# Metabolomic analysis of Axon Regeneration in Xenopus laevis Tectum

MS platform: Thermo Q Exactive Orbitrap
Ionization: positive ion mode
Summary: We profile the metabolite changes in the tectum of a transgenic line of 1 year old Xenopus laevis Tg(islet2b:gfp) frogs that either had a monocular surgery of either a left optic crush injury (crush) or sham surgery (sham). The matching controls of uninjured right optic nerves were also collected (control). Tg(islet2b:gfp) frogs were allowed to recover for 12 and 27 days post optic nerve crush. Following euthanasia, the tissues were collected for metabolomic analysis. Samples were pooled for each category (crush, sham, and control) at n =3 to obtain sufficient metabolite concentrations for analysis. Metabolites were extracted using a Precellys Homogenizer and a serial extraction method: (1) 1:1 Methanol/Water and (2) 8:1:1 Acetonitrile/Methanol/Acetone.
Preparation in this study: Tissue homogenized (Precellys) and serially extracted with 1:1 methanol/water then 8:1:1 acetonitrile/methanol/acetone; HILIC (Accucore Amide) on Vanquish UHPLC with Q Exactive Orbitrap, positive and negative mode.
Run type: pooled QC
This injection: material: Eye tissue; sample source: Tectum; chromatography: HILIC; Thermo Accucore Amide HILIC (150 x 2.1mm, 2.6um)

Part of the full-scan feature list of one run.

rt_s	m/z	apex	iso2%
53	123.0791	7.2e5	-
53	103.0950	6.2e5	-
53	543.2477	5.0e5	39
53	121.0163	4.4e5	-
53	81.9883	3.6e5	-
53	102.0552	3.2e5	-
53	87.0921	3.0e5	-
53	102.1280	2.9e5	-
53	69.0453	2.3e5	-
53	101.1077	2.1e5	-
53	773.4434	1.7e5	-
53	97.0400	1.6e5	-
53	82.0530	1.3e5	-
53	796.5393	1.1e5	-
53	97.0763	1.1e5	-
53	713.4421	8.5e4	-
54	398.2406	1.5e6	-
54	344.2271	1.5e6	-
54	453.1664	1.5e6	-
54	388.2531	1.5e6	-
54	198.0973	1.4e6	-
54	482.4040	1.4e6	-
54	438.3779	1.4e6	-
54	353.1445	1.4e6	-
54	526.4302	1.3e6	-
54	532.3829	1.3e6	-
54	576.4091	1.3e6	-
54	346.3097	1.2e6	-
54	479.3582	1.2e6	-
54	261.1304	1.2e6	-
54	118.0864	1.2e6	-
54	399.2498	1.2e6	-
54	432.2796	1.1e6	-
54	179.0634	1.1e6	-
54	349.1825	1.1e6	-
54	132.1018	1.1e6	-
54	365.1565	1.1e6	-
54	300.2010	1.1e6	-
54	443.3333	1.1e6	-
54	434.3115	1.1e6	-
54	132.0031	1.1e6	-
54	208.1176	1.0e6	-
54	409.1826	1.0e6	-
54	454.3727	1.0e6	-
54	219.0946	9.9e5	-
54	116.1071	9.8e5	-
54	119.1180	9.8e5	-
54	488.3566	9.7e5	-
54	437.1926	9.6e5	-
54	228.2682	9.6e5	-
54	321.1303	9.5e5	-
54	473.2636	9.4e5	-
54	620.4353	9.4e5	-
54	610.3702	9.2e5	29
54	487.3594	9.2e5	-
54	424.3622	9.2e5	-
54	512.4145	9.2e5	-
54	468.3885	9.2e5	-
54	570.4562	9.0e5	-
54	553.3126	8.9e5	22
54	318.2785	8.8e5	-
54	476.3054	8.8e5	-
54	566.3442	8.6e5	30
54	326.3774	8.6e5	-
54	394.3519	8.6e5	-
54	139.1228	8.5e5	-
54	410.3467	8.5e5	-
54	153.1384	8.4e5	-
54	498.3988	8.0e5	-
54	483.1643	8.0e5	-
54	597.3387	8.0e5	-
54	493.3125	7.9e5	-
54	217.1043	7.9e5	-
54	155.1442	7.8e5	-
54	587.2736	7.8e5	33
54	631.2998	7.8e5	31
54	654.3964	7.8e5	30
54	146.9801	7.8e5	-
54	440.3571	7.6e5	-
54	314.3046	7.5e5	-
54	312.2889	7.5e5	-
54	296.2941	7.5e5	-
54	461.3476	7.4e5	-
54	415.3021	7.1e5	-
54	641.3650	7.0e5	-
54	516.2945	7.0e5	-
54	414.2144	6.9e5	-
54	393.2085	6.8e5	-
54	453.2087	6.8e5	-
54	141.1384	6.7e5	-
54	522.3181	6.7e5	36
54	459.3280	6.7e5	-
54	429.3178	6.6e5	-
54	659.5819	6.5e5	-
54	270.2786	6.4e5	-
54	537.3387	6.4e5	-
54	520.3316	6.4e5	-
54	277.1043	6.4e5	-
54	277.1135	6.3e5	-
54	477.3426	6.3e5	-
54	173.1071	6.2e5	-
54	396.3311	6.2e5	-
54	698.4227	6.1e5	21
54	401.2865	5.9e5	-
54	111.0918	5.9e5	-
54	664.4614	5.9e5	-
54	125.1073	5.8e5	-
54	503.3333	5.8e5	-
54	680.4787	5.8e5	-
54	348.3253	5.7e5	35
54	484.3831	5.7e5	-
54	708.5099	5.7e5	-
54	366.3206	5.7e5	-
54	497.2347	5.6e5	-
54	473.3437	5.6e5	-
54	509.2865	5.6e5	-
54	90.9771	5.5e5	-
54	675.3259	5.5e5	28
54	380.3361	5.5e5	-
54	437.2347	5.4e5	-
54	160.1330	5.4e5	-
54	452.3208	5.3e5	-
54	429.3718	5.3e5	-
54	449.2863	5.3e5	-
54	202.1798	5.3e5	-
54	518.3101	5.1e5	-
54	444.3303	5.1e5	-
54	399.3072	5.1e5	-
54	340.3203	5.1e5	-
54	719.3519	5.1e5	-
54	531.3854	5.0e5	-
54	376.2581	5.0e5	-
54	313.3205	5.0e5	-
54	337.1456	4.8e5	-
54	193.1811	4.7e5	-
54	527.2734	4.6e5	41
54	305.1675	4.6e5	-
54	242.2837	4.6e5	-
54	478.2920	4.6e5	-
54	547.3595	4.5e5	-
54	273.1667	4.5e5	-
54	366.2914	4.5e5	-
54	685.3909	4.4e5	-
54	129.1386	4.4e5	-
54	121.9744	4.4e5	-
54	445.3125	4.3e5	-
54	483.2474	4.2e5	-
54	338.2600	4.2e5	-
54	708.4876	4.1e5	-
54	164.0398	4.1e5	-
54	356.3152	4.1e5	-
54	352.3050	4.1e5	-
54	564.3577	4.0e5	-
54	721.5051	4.0e5	-
54	449.3475	3.9e5	-
54	571.2994	3.8e5	34
54	100.1124	3.8e5	-
54	698.5338	3.8e5	-
54	204.0587	3.8e5	-
54	137.0456	3.8e5	-
54	330.3147	3.7e5	-
54	368.4243	3.6e5	-
54	533.3440	3.6e5	-
54	600.4667	3.6e5	-
54	625.3909	3.6e5	-
54	517.3699	3.5e5	-
54	615.3257	3.5e5	-
54	188.1642	3.4e5	-
54	212.1489	3.4e5	-
54	581.3647	3.4e5	-
54	285.2895	3.3e5	-
54	195.1224	3.3e5	-
54	374.3409	3.3e5	-
54	368.3516	3.2e5	-
54	174.1486	3.2e5	-
54	459.3072	3.2e5	-
54	527.3104	3.2e5	-
54	308.0271	3.2e5	-
54	503.3541	3.2e5	-
54	371.2760	3.2e5	-
54	258.2786	3.1e5	-
54	481.2607	3.1e5	-
54	140.0680	3.1e5	-
54	268.2112	3.1e5	-
54	158.1537	3.1e5	-
54	465.2605	3.0e5	-
54	541.2611	3.0e5	-
54	91.0545	3.0e5	-
54	461.2861	3.0e5	-
54	729.4175	3.0e5	-
54	415.2105	3.0e5	-
54	385.2916	2.9e5	-
54	500.2995	2.9e5	-
54	519.3281	2.9e5	-
54	742.4485	2.8e5	-
54	136.0616	2.8e5	-
54	126.1278	2.8e5	-
54	302.2836	2.8e5	-
54	277.0822	2.8e5	-
54	475.3023	2.8e5	-
54	371.0914	2.8e5	-
54	575.4115	2.8e5	-
54	324.1504	2.7e5	-
54	271.2739	2.7e5	-
54	489.3178	2.7e5	-
54	444.3074	2.6e5	-
54	251.1849	2.6e5	-
54	445.2919	2.6e5	-
54	763.3782	2.6e5	-
54	228.2318	2.6e5	-
54	577.3702	2.6e5	-
54	281.1100	2.5e5	-
54	270.3149	2.5e5	-
54	405.2602	2.5e5	-
54	196.2056	2.4e5	-
54	499.2214	2.4e5	-
54	466.4091	2.4e5	-
54	148.1330	2.4e5	-
54	457.2761	2.4e5	-
54	301.0745	2.4e5	-
54	182.1900	2.4e5	-
54	659.3516	2.4e5	-
54	489.3386	2.3e5	-
54	312.3618	2.3e5	-
54	240.9666	2.3e5	-
54	186.1850	2.3e5	-
54	431.2761	2.3e5	-
54	370.3672	2.3e5	-
54	213.1381	2.3e5	-
54	422.3830	2.2e5	-
54	272.2942	2.2e5	-
54	496.4196	2.2e5	-
54	339.1517	2.2e5	-
54	525.2871	2.2e5	-
54	245.1102	2.2e5	-
54	585.2873	2.2e5	-
54	239.1484	2.1e5	-
54	148.0965	2.1e5	-
54	563.3544	2.1e5	-
54	357.2604	2.1e5	-
54	221.0739	2.1e5	-
54	206.0785	2.1e5	-
54	387.0863	2.1e5	-
54	603.3213	2.1e5	-
54	367.1037	2.0e5	-
54	228.1953	2.0e5	-
54	434.2658	2.0e5	-
54	540.3729	2.0e5	-
54	172.1329	2.0e5	-
54	400.3047	2.0e5	-
54	71.0821	2.0e5	-
54	150.1275	1.9e5	-
54	547.3802	1.9e5	-
54	786.4747	1.9e5	-
54	669.4167	1.9e5	-
54	526.3575	1.9e5	-
54	155.1541	1.9e5	-
54	280.2994	1.9e5	-
54	252.1435	1.8e5	-
54	206.0761	1.8e5	-
54	576.3308	1.8e5	-
54	172.1693	1.8e5	-
54	510.4354	1.8e5	-
54	752.5143	1.8e5	-
54	342.1010	1.8e5	-
54	946.7746	1.8e5	-
54	570.4197	1.8e5	-
54	629.3136	1.7e5	-
54	156.0419	1.7e5	-
54	122.0965	1.7e5	-
54	265.0788	1.7e5	-
54	703.3781	1.7e5	-
54	608.3838	1.7e5	-
54	169.1333	1.7e5	-
54	408.3674	1.7e5	-
54	114.0663	1.6e5	-
54	283.1256	1.6e5	-
54	114.1278	1.6e5	-
54	313.0819	1.6e5	-
54	108.0810	1.6e5	-
54	206.1019	1.6e5	-
54	130.1590	1.6e5	-
54	169.1697	1.6e5	-
54	502.3722	1.5e5	-
54	415.2813	1.5e5	-
54	242.2474	1.5e5	-
54	768.5361	1.4e5	-
54	340.3567	1.4e5	-
54	297.1050	1.4e5	-
54	546.3985	1.4e5	-
54	368.2883	1.3e5	-
54	420.2762	1.3e5	-
54	457.3022	1.3e5	-
54	334.2863	1.3e5	-
54	439.2210	1.3e5	-
54	549.3386	1.3e5	-
54	376.3567	1.3e5	-
54	584.4717	1.3e5	-
54	328.3203	1.2e5	-
54	548.2995	1.2e5	-
54	652.4101	1.2e5	-
54	420.3308	1.2e5	-
54	580.3310	1.2e5	-
54	524.4143	1.2e5	-
54	106.0865	1.2e5	-
55	501.3745	1.1e5	-
56	133.0758	1.0e6	-
56	867.5236	9.7e5	15
56	556.4406	7.5e5	-
56	542.4249	7.1e5	-
56	614.4823	6.3e5	-
56	327.0724	5.7e5	-
56	528.4093	4.3e5	-
56	586.4510	3.8e5	-
56	842.5029	3.4e5	-
56	644.4928	3.2e5	-
56	809.4817	3.1e5	-
56	572.4350	3.1e5	-
56	452.3935	3.1e5	-
56	540.4456	2.6e5	-
56	658.5085	2.3e5	-
56	634.4506	2.2e5	-
56	658.4716	1.9e5	-
56	702.5339	1.8e5	-
56	590.4247	1.7e5	-
56	614.4456	1.7e5	-
56	605.4214	1.5e5	-
56	702.4974	1.5e5	-
56	526.3934	1.4e5	-
56	533.3645	1.3e5	-
56	688.5180	1.2e5	-
56	328.2319	1.1e5	-
56	619.4369	9.8e4	-
56	619.2818	9.4e4	-
56	475.3630	8.9e4	-
56	391.1923	8.7e4	-
56	592.3877	7.1e4	-
56	607.3801	6.6e4	-
56	679.4369	6.3e4	-
65	180.0584	1.3e6	-
65	133.0757	5.7e5	-
66	743.4517	1.4e5	-
66	209.0739	1.4e5	-
66	196.2054	1.4e5	-
66	163.0320	1.2e5	-
66	774.5552	1.1e5	-
69	104.9925	3.2e5	-
69	301.0745	3.1e5	-
69	94.0655	2.9e5	-
69	165.1383	2.3e5	-
69	226.9510	2.1e5	-
69	415.2103	1.9e5	-
69	181.0556	1.8e5	-
69	577.3905	1.8e5	-
70	132.0031	1.3e6	-
70	396.3310	9.3e5	-
70	437.1924	9.2e5	-
70	867.5233	7.6e5	-
70	630.4771	6.9e5	-
70	616.4619	6.3e5	-
70	644.4928	5.8e5	-
70	790.5510	5.2e5	-
70	674.5034	4.8e5	-
70	458.1439	4.4e5	-
70	460.2534	4.4e5	-
70	842.5033	3.2e5	-
70	408.3673	1.5e5	-
70	795.5203	1.3e5	-
70	568.4401	1.1e5	-
70	252.1434	1.1e5	-
70	594.2610	1.0e5	-
70	642.4765	1.0e5	-
70	810.5542	1.0e5	-
70	540.3729	9.6e4	-
71	503.3333	1.6e6	-
71	277.1134	1.5e6	-
71	537.3386	1.5e6	-
71	542.4250	1.5e6	-
71	415.3020	1.5e6	-
71	410.3467	1.5e6	-
71	484.3832	1.5e6	-
71	614.4823	1.5e6	-
71	314.3045	1.5e6	-
71	424.3622	1.5e6	-
71	459.3281	1.5e6	-
71	173.1071	1.4e6	-
71	119.1179	1.4e6	-
71	675.3257	1.4e6	-
71	399.2497	1.4e6	-
71	270.2786	1.4e6	-
71	497.2348	1.4e6	-
71	394.3519	1.4e6	-
71	139.1228	1.4e6	-
71	348.3252	1.4e6	-
71	591.3855	1.4e6	-
71	429.3178	1.4e6	-
71	449.2862	1.3e6	-
71	123.0791	1.3e6	-
71	635.4118	1.3e6	-
71	440.3572	1.3e6	-
